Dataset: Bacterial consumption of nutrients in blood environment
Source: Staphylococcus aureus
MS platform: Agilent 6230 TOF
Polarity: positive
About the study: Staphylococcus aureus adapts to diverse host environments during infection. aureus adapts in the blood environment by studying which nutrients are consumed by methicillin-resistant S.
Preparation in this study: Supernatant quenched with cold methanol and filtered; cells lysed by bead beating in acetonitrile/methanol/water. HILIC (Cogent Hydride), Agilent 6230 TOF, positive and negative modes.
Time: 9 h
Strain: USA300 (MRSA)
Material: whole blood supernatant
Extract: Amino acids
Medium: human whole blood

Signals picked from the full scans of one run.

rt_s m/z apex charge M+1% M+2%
568 129.098 1.1e4 - - -
568 354.225 1.0e4 - - -
568 201.071 9.2e3 - - -
568 429.296 8.5e3 - - -
568 472.109 8.4e3 - - -
568 438.378 8.1e3 - - -
568 149.972 7.6e3 - - -
568 555.369 6.9e3 - - -
569 233.088 1.8e4 - - -
569 365.174 1.0e4 - - -
569 458.392 8.0e3 - - -
570 157.054 1.7e4 - - -
570 311.136 1.1e4 - - -
570 401.277 1.0e4 - - -
570 231.111 8.1e3 - - -
570 460.315 7.6e3 - - -
570 124.020 6.9e3 - - -
572 275.086 1.7e4 - - -
572 503.342 1.5e4 - - -
572 141.038 8.5e3 - - -
573 292.130 1.0e4 - - -
574 236.135 1.1e4 - - -
574 357.249 7.9e3 - - -
574 431.263 6.8e3 - - -
575 497.262 1.2e4 1 42 -
576 429.313 9.9e3 - - -
576 505.191 8.6e3 - - -
578 309.129 6.8e3 - - -
578 115.092 6.6e3 - - -
579 823.220 1.2e4 - - -
579 311.137 1.1e4 - - -
579 155.133 1.1e4 - - -
579 298.141 8.7e3 - - -
579 365.173 8.4e3 - - -
579 293.167 6.6e3 - - -
580 422.309 1.7e4 - - -
580 424.293 1.0e4 1 39 -
582 139.042 3.8e4 - - -
582 112.900 1.2e4 - - -
582 430.259 1.0e4 - - -
583 133.141 1.4e4 - - -
583 295.219 8.6e3 - - -
583 266.163 8.6e3 - - -
583 636.427 7.3e3 - - -
585 261.141 7.5e3 - - -
586 106.088 2.7e4 - - -
586 440.227 6.6e3 - - -
592 355.289 8.1e3 - - -
592 482.305 6.7e3 - - -
593 197.126 1.6e4 - - -
593 228.160 9.2e3 - - -
593 111.055 8.7e3 - - -
593 473.341 6.6e3 - - -
594 400.131 2.9e4 - - -
594 267.118 1.3e4 - - -
595 230.171 9.6e3 - - -
595 508.259 7.8e3 - - -
596 322.191 7.8e3 - - -
599 300.975 1.2e4 - - -
599 278.994 9.2e3 - - -
599 338.933 7.2e3 - - -
599 316.950 6.8e3 - - -
600 169.095 9.4e3 - - -
601 263.021 7.9e3 - - -
604 490.223 8.2e3 - - -
605 147.099 1.7e4 - - -
605 458.388 8.3e3 - - -
605 615.287 6.7e3 - - -
608 96.924 7.5e3 - - -
609 258.152 2.6e4 - - -
610 207.211 1.7e4 - - -
610 148.123 7.1e3 - - -
613 424.364 6.8e3 - - -
614 84.914 9.5e3 - - -
617 147.101 2.2e4 - - -
620 243.188 8.3e3 - - -
620 322.198 6.6e3 - - -
621 141.108 1.6e4 - - -
623 241.159 1.6e4 - - -
624 278.993 1.1e4 - - -
624 322.957 1.1e4 - - -
625 300.974 1.7e4 - - -
625 263.020 1.6e4 - - -
625 285.001 1.3e4 - - -
625 321.203 7.8e3 - - -
625 338.931 7.5e3 - - -
627 520.347 7.9e3 - - -
629 458.386 8.5e3 - - -
630 141.110 1.7e4 - - -
630 214.135 7.0e3 - - -
631 182.128 6.9e3 - - -
632 482.409 8.8e3 - - -
632 526.435 7.5e3 - - -
635 185.546 7.4e3 - - -
635 370.081 6.9e3 - - -
636 430.253 1.0e4 - - -
638 487.363 8.5e3 - - -
639 111.049 1.4e4 - - -
640 298.134 3.6e4 1 26 -
640 355.286 8.9e3 - - -
641 214.058 2.2e4 2 20 -
641 427.102 1.8e4 1 18 -
642 315.151 1.7e4 - - -
642 131.964 6.6e3 - - -
643 299.135 1.0e4 - - -
644 61.047 1.5e4 - - -
644 157.055 1.1e4 - - -
645 277.142 1.5e4 - - -
646 304.087 1.0e4 - - -
647 122.930 3.3e4 - - -
647 229.137 7.9e3 - - -
647 293.178 7.5e3 - - -
647 131.968 7.0e3 - - -
648 262.186 2.2e4 1 23 -
648 155.129 1.0e4 - - -
648 311.136 9.4e3 - - -
648 399.249 9.3e3 - - -
648 224.086 8.3e3 - - -
648 604.393 6.8e3 2 77 -
648 490.231 6.6e3 - - -
649 269.108 1.4e4 - - -
649 422.311 1.2e4 - - -
649 585.275 7.1e3 - - -
650 173.084 3.7e4 - - -
650 353.232 3.7e4 - - -
650 178.132 3.6e4 - - -
650 149.026 3.2e4 - - -
650 140.037 3.1e4 - - -
650 194.127 2.6e4 - - -
650 123.020 2.5e4 - - -
650 116.123 2.2e4 - - -
650 108.085 1.9e4 - - -
650 69.050 1.8e4 - - -
650 87.061 1.8e4 - - -
650 471.114 1.8e4 - - -
650 596.402 1.7e4 2 68 -
650 169.095 1.5e4 - - -
650 262.190 1.4e4 - - -
650 103.135 1.3e4 - - -
650 109.083 1.3e4 - - -
650 72.086 1.2e4 - - -
650 127.022 8.5e3 - - -
650 233.087 8.0e3 - - -
650 191.058 7.2e3 - - -
650 185.075 6.9e3 - - -
650 497.264 6.9e3 - - -
650 206.140 6.7e3 - - -
651 350.333 1.4e4 - - -
651 422.307 1.0e4 - - -
651 588.416 9.0e3 2 67 -
651 182.129 8.9e3 - - -
651 322.193 8.5e3 - - -
651 365.177 6.8e3 - - -
652 178.128 3.4e4 - - -
652 265.179 1.4e4 - - -
652 355.280 1.0e4 - - -
652 272.189 6.6e3 - - -
653 179.103 2.4e4 - - -
653 131.121 2.3e4 - - -
653 108.047 2.2e4 - - -
653 242.935 2.1e4 - - -
653 188.209 2.0e4 - - -
653 174.946 2.0e4 - - -
653 146.987 1.8e4 - - -
653 73.076 1.6e4 - - -
653 265.183 1.5e4 - - -
653 99.097 1.5e4 - - -
653 217.114 1.3e4 - - -
653 143.154 1.3e4 - - -
653 92.076 1.1e4 - - -
653 261.140 1.1e4 - - -
653 394.884 8.1e3 - - -
653 137.108 7.6e3 - - -
653 116.076 7.6e3 - - -
653 462.871 7.0e3 - - -
654 137.073 1.6e4 - - -
655 230.167 6.8e3 - - -
656 133.093 3.3e4 - - -
656 89.067 3.2e4 - - -
656 165.000 2.6e4 - - -
656 129.108 2.6e4 - - -
656 150.136 2.5e4 - - -
656 107.051 1.6e4 - - -
656 137.077 1.3e4 - - -
656 57.025 1.2e4 - - -
656 290.074 9.8e3 - - -
657 277.145 2.2e4 - - -
657 146.984 2.0e4 - - -
657 143.151 1.2e4 - - -
657 290.071 1.1e4 - - -
658 285.171 8.1e3 - - -
659 166.097 9.1e3 - - -
659 136.121 7.4e3 - - -
661 310.918 1.4e4 - - -
662 582.330 2.2e4 1 36 -
662 133.134 2.2e4 - - -
662 242.078 8.2e3 - - -
662 604.313 6.7e3 - - -
664 304.087 1.1e4 - - -
665 305.163 7.6e3 - - -
666 258.115 3.0e4 - - -
666 280.099 2.4e4 - - -
666 296.072 1.1e4 - - -
666 378.906 1.0e4 - - -
668 322.200 1.1e4 - - -
670 136.121 7.7e3 - - -
670 446.893 7.4e3 - - -
671 61.043 2.0e4 - - -
673 582.330 2.6e4 1 34 -
673 166.094 1.0e4 - - -
673 604.313 8.3e3 1 41 -
673 293.179 7.6e3 - - -
674 298.059 2.5e4 - - -
676 243.136 7.3e3 - - -
677 135.108 1.1e4 - - -
678 95.067 1.6e4 - - -
678 261.139 1.1e4 - - -
678 258.907 1.0e4 - - -
679 229.152 1.6e4 - - -
679 95.065 1.6e4 - - -
679 170.129 8.3e3 - - -
679 631.282 7.0e3 - - -
680 231.193 3.3e4 - - -
680 348.087 9.4e3 - - -
681 271.185 3.0e4 - - -
681 278.218 1.4e4 - - -
681 157.049 1.1e4 - - -
681 131.062 7.8e3 - - -
682 422.303 7.2e3 - - -
683 189.056 3.2e4 - - -
683 156.052 2.1e4 - - -
683 280.191 7.8e3 - - -
684 188.207 1.8e4 - - -
684 265.178 1.8e4 - - -
684 165.108 1.4e4 - - -
684 156.584 1.1e4 - - -
684 294.945 9.1e3 - - -
684 193.107 7.6e3 - - -
684 172.194 7.0e3 - - -
685 143.122 3.5e4 - - -
685 148.131 1.4e4 - - -
685 310.208 1.4e4 - - -
685 157.080 9.4e3 - - -
685 86.061 8.7e3 - - -
685 272.189 8.0e3 - - -
685 168.114 6.6e3 - - -
686 182.139 2.5e4 - - -
686 103.130 1.6e4 - - -
686 350.329 1.5e4 - - -
686 310.209 1.0e4 - - -
687 226.957 1.8e4 - - -
687 191.055 8.4e3 - - -
687 281.137 6.8e3 - - -
687 362.933 6.7e3 - - -
687 205.125 6.6e3 - - -
689 109.077 2.1e4 - - -
689 143.152 1.6e4 - - -
689 447.146 8.9e3 - - -
689 137.110 8.7e3 - - -
689 276.163 8.3e3 - - -
689 196.102 7.6e3 - - -
689 285.113 7.2e3 - - -
690 142.116 1.7e4 - - -
690 267.123 8.1e3 - - -
691 158.967 2.4e4 - - -
691 199.996 1.3e4 - - -
691 243.132 9.4e3 - - -
691 422.308 8.4e3 - - -
691 255.108 7.3e3 - - -
692 293.168 1.2e4 - - -
692 311.144 1.1e4 - - -
692 80.949 7.7e3 - - -
692 258.039 7.4e3 - - -
693 188.206 2.1e4 - - -
693 168.091 1.2e4 - - -
693 153.099 6.9e3 - - -
694 337.178 1.8e4 - - -
694 149.064 9.4e3 - - -
694 193.101 8.1e3 - - -
695 86.096 9.9e3 - - -
695 297.150 6.8e3 - - -
696 110.067 3.5e4 - - -
696 61.031 2.6e4 - - -
696 259.142 1.8e4 - - -
696 261.137 1.0e4 - - -
696 283.111 8.0e3 - - -
696 217.011 7.5e3 - - -
696 131.574 7.5e3 - - -
696 158.091 7.5e3 - - -
696 336.019 7.0e3 - - -
697 217.109 1.6e4 - - -
697 92.072 1.6e4 - - -
697 215.129 1.4e4 - - -
697 355.284 1.3e4 - - -
697 327.133 9.7e3 - - -
697 199.158 8.4e3 - - -
697 305.162 7.4e3 - - -
698 177.145 1.1e4 - - -
698 195.122 9.6e3 - - -
698 487.365 6.9e3 - - -
699 295.154 1.7e4 - - -
699 287.099 8.4e3 - - -
699 391.086 7.8e3 - - -
700 61.042 2.6e4 - - -
700 170.130 1.2e4 - - -
700 166.598 9.1e3 - - -
700 424.290 7.5e3 - - -
700 339.208 7.3e3 - - -
700 160.089 6.7e3 - - -
700 167.098 6.6e3 - - -
701 251.119 1.5e4 - - -
701 378.199 9.5e3 - - -
701 492.323 7.7e3 - - -
702 706.326 3.5e4 1 31 -
702 722.300 3.2e4 1 35 19
702 265.176 1.7e4 - - -
702 405.115 1.7e4 - - -
702 484.327 1.6e4 - - -
702 319.169 1.3e4 - - -
702 327.139 9.7e3 - - -
702 143.003 8.7e3 - - -
702 198.124 8.7e3 - - -
702 484.838 6.7e3 - - -
703 57.071 7.4e3 - - -
704 266.164 3.7e4 - - -
704 116.107 3.7e4 - - -
704 200.042 2.3e4 - - -
704 194.036 2.2e4 - - -
704 247.167 1.7e4 - - -
704 216.017 1.6e4 - - -
704 177.065 1.4e4 - - -
704 311.148 1.2e4 - - -
704 219.089 1.0e4 - - -
704 291.161 9.7e3 - - -
704 273.169 9.6e3 - - -
704 193.038 9.6e3 - - -
704 151.087 9.5e3 - - -
704 62.061 8.5e3 - - -
704 245.049 7.1e3 - - -
705 87.056 2.8e4 - - -
705 155.127 1.8e4 - - -
705 505.192 8.8e3 - - -
706 165.104 1.6e4 - - -
706 353.135 1.2e4 - - -
706 138.583 8.6e3 - - -
706 276.162 7.2e3 - - -
706 199.151 7.0e3 - - -
706 165.146 6.9e3 - - -
706 351.189 6.9e3 - - -
707 200.179 3.1e4 - - -
707 69.046 2.8e4 - - -
707 230.159 2.3e4 - - -
707 355.280 1.4e4 - - -
707 131.058 1.3e4 - - -
707 292.201 1.1e4 - - -
707 447.151 9.5e3 - - -
707 223.151 9.0e3 - - -
707 429.320 8.6e3 - - -
708 158.157 1.5e4 - - -
708 422.305 1.0e4 - - -
708 241.026 9.3e3 - - -
708 71.061 7.3e3 - - -
708 148.575 7.0e3 - - -
709 384.158 1.6e4 - - -
709 406.333 9.7e3 - - -
710 166.097 1.3e4 - - -
710 136.115 1.0e4 - - -
710 520.343 8.2e3 - - -
711 473.345 2.4e4 2 52 -
711 231.148 2.4e4 - - -
711 323.173 1.9e4 - - -
711 345.156 1.8e4 - - -
711 597.283 8.4e3 - - -
711 507.224 8.2e3 - - -
711 728.406 7.9e3 - - -
712 207.059 3.6e4 - - -
712 513.248 3.5e4 1 24 -
712 115.087 2.9e4 - - -
712 171.056 2.8e4 - - -
712 520.253 1.8e4 - - -
712 681.325 1.7e4 - - -
712 301.188 1.7e4 - - -
712 604.292 1.6e4 2 48 -
712 509.259 1.4e4 - - -
712 612.284 1.2e4 1 45 -
712 849.408 1.2e4 - - -
712 517.253 1.2e4 - - -
712 427.160 1.1e4 - - -
712 1003.460 9.8e3 - - -
712 689.318 9.4e3 - - -
712 520.748 9.1e3 - - -
712 71.064 8.6e3 - - -
712 502.258 8.2e3 - - -
712 385.296 8.1e3 - - -
712 697.317 6.8e3 - - -
713 135.106 2.2e4 - - -
713 688.333 1.3e4 2 61 -
713 733.329 1.1e4 2 65 -
713 521.238 9.9e3 - - -
713 772.370 9.1e3 - - -
